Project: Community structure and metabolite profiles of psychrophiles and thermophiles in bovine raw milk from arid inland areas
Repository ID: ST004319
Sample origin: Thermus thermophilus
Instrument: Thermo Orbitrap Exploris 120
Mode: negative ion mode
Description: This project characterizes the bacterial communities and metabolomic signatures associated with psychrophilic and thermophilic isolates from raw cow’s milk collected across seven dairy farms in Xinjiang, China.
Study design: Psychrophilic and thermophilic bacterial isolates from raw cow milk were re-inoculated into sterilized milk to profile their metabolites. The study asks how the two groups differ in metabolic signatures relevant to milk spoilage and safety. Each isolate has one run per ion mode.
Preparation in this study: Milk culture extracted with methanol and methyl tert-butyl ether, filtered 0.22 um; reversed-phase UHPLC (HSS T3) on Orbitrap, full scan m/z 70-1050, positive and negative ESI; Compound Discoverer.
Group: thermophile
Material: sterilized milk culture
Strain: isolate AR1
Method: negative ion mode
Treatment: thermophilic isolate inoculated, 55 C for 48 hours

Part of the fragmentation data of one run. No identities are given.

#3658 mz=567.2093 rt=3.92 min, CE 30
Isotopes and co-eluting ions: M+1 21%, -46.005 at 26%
{"mzs": [359.153, 139.823, 280.977, 505.225],
 "intensities": [1000, 586, 568, 470]}

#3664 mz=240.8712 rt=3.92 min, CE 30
{"mzs": [240.873, 107.167, 93.447, 108.815],
 "intensities": [1000, 255, 251, 226]}

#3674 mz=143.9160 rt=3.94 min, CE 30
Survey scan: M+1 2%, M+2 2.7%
{"mzs": [99.926, 143.916, 75.893],
 "intensities": [1000, 266, 61]}

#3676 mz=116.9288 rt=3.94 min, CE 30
{"mzs": [116.929, 99.926, 73.030],
 "intensities": [1000, 20, 12]}

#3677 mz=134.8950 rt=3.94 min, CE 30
{"mzs": [134.895, 61.995],
 "intensities": [1000, 34]}

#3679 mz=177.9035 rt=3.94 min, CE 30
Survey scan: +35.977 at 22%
{"mzs": [177.904, 159.046, 118.990],
 "intensities": [1000, 460, 272]}

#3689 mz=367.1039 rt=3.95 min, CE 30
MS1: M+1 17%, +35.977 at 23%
{"mzs": [63.284, 219.855, 210.292, 343.598, 110.699, 130.370, 192.584],
 "intensities": [1000, 981, 979, 893, 889, 881, 864]}

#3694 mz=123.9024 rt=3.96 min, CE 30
{"mzs": [123.902, 69.453],
 "intensities": [1000, 85]}

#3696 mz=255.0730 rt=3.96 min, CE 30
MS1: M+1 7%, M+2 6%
{"mzs": [237.872, 88.984],
 "intensities": [1000, 302]}

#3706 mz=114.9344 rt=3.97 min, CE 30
{"mzs": [114.934, 71.014, 71.050, 59.014, 102.989, 97.932, 53.973, 55.078, 69.027],
 "intensities": [1000, 37, 36, 30, 28, 16, 13, 12, 12]}

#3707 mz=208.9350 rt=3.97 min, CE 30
{"mzs": [69.955, 165.110, 71.080, 167.055, 183.055],
 "intensities": [1000, 879, 822, 813, 802]}

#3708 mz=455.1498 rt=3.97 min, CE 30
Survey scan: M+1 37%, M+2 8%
{"mzs": [100.934, 218.933, 176.651, 133.329, 81.153, 210.630, 68.247, 81.160],
 "intensities": [1000, 456, 452, 431, 411, 406, 400, 399]}

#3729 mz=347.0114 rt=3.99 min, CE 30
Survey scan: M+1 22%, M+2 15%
{"mzs": [82.583, 57.682, 59.741, 113.607, 97.289, 226.470, 91.638, 184.882, 119.401, 61.329, 63.912],
 "intensities": [1000, 961, 951, 948, 903, 901, 862, 852, 848, 824, 822]}

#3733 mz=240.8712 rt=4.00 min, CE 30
{"mzs": [240.871, 55.839, 216.363, 91.605, 71.490, 79.572],
 "intensities": [1000, 207, 196, 192, 181, 175]}

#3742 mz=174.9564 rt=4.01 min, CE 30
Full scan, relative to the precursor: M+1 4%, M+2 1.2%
{"mzs": [146.962, 44.998, 118.966, 130.060, 112.049, 174.957],
 "intensities": [1000, 218, 70, 55, 53, 48]}

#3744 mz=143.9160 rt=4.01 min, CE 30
{"mzs": [99.926, 143.916, 70.080, 107.096],
 "intensities": [1000, 287, 46, 44]}

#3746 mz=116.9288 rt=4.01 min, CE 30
{"mzs": [116.929, 99.926, 73.030],
 "intensities": [1000, 18, 12]}

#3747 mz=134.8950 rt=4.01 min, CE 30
{"mzs": [134.895, 69.067, 127.140],
 "intensities": [1000, 33, 26]}

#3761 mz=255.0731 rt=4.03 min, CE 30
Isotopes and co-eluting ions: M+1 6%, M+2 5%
{"mzs": [237.871],
 "intensities": [1000]}

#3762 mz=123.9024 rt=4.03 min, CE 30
{"mzs": [123.902, 122.367, 99.212, 98.823, 79.334, 57.119, 46.322],
 "intensities": [1000, 77, 77, 75, 75, 72, 67]}

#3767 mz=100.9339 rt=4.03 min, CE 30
{"mzs": [100.934, 73.030, 57.035, 78.890, 67.039],
 "intensities": [1000, 542, 133, 103, 90]}

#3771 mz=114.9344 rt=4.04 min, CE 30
{"mzs": [114.934, 71.051, 71.014, 102.989, 59.014, 70.030, 97.932, 75.883, 65.988],
 "intensities": [1000, 30, 28, 26, 25, 21, 21, 13, 10]}

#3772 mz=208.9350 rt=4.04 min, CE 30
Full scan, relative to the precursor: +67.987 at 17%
{"mzs": [191.060, 76.931, 92.870, 73.509, 48.723, 74.418],
 "intensities": [1000, 860, 799, 769, 729, 719]}

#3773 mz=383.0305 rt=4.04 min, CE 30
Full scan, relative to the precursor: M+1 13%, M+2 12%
{"mzs": [124.938, 115.087, 70.829, 98.822, 171.778, 74.046],
 "intensities": [1000, 176, 174, 168, 161, 156]}

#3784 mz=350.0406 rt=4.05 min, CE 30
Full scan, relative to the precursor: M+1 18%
{"mzs": [61.989, 116.930, 88.580, 252.679, 50.869, 77.697, 63.647, 245.548],
 "intensities": [1000, 865, 838, 708, 689, 655, 614, 563]}

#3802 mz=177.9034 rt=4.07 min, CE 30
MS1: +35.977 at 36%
{"mzs": [177.904, 85.794, 60.215, 120.320, 53.094, 168.571, 72.950],
 "intensities": [1000, 336, 303, 303, 273, 272, 263]}

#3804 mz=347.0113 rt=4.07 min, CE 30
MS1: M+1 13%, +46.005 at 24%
{"mzs": [240.536, 174.838, 65.603, 61.120, 181.636, 193.916, 134.420],
 "intensities": [1000, 891, 884, 878, 860, 835, 833]}

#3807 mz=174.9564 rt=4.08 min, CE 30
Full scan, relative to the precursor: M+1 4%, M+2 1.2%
{"mzs": [146.962, 44.998, 174.956, 118.967, 112.049, 130.023, 130.060],
 "intensities": [1000, 255, 96, 79, 79, 55, 54]}

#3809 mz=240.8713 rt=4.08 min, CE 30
{"mzs": [240.871, 162.901, 184.091, 221.816],
 "intensities": [1000, 165, 160, 151]}

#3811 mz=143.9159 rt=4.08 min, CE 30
{"mzs": [99.926, 143.916],
 "intensities": [1000, 294]}

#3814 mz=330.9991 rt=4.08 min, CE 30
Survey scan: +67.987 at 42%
{"mzs": [117.156, 284.994, 85.636, 68.360, 86.245],
 "intensities": [1000, 908, 861, 842, 827]}

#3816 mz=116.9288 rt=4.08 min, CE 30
{"mzs": [116.929, 99.926, 73.030],
 "intensities": [1000, 22, 11]}

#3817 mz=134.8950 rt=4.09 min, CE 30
{"mzs": [134.895, 115.087, 92.990],
 "intensities": [1000, 28, 25]}

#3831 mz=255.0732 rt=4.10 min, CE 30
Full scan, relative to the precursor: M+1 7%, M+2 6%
{"mzs": [255.074, 237.870, 80.966, 79.958, 98.025, 99.926],
 "intensities": [1000, 250, 220, 200, 114, 97]}

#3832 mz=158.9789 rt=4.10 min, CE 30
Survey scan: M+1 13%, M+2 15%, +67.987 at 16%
{"mzs": [130.984, 114.990, 49.647, 64.510, 150.592, 55.275, 43.240, 127.042, 44.244],
 "intensities": [1000, 337, 210, 177, 176, 168, 165, 164, 155]}

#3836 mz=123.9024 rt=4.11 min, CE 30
{"mzs": [123.902, 94.030, 96.046, 95.014, 94.981],
 "intensities": [1000, 78, 25, 24, 14]}

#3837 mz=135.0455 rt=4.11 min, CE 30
{"mzs": [135.046, 128.152],
 "intensities": [1000, 85]}

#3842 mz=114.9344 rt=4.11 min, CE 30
{"mzs": [114.934, 71.014, 57.744, 73.169],
 "intensities": [1000, 105, 64, 55]}

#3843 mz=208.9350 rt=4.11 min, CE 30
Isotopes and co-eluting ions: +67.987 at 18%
{"mzs": [157.593, 159.243, 94.916, 59.122, 48.803, 67.275, 149.128, 125.611],
 "intensities": [1000, 869, 855, 813, 760, 740, 717, 702]}

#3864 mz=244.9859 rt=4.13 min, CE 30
{"mzs": [180.990, 54.767, 180.164, 180.007, 67.864],
 "intensities": [1000, 417, 412, 397, 389]}
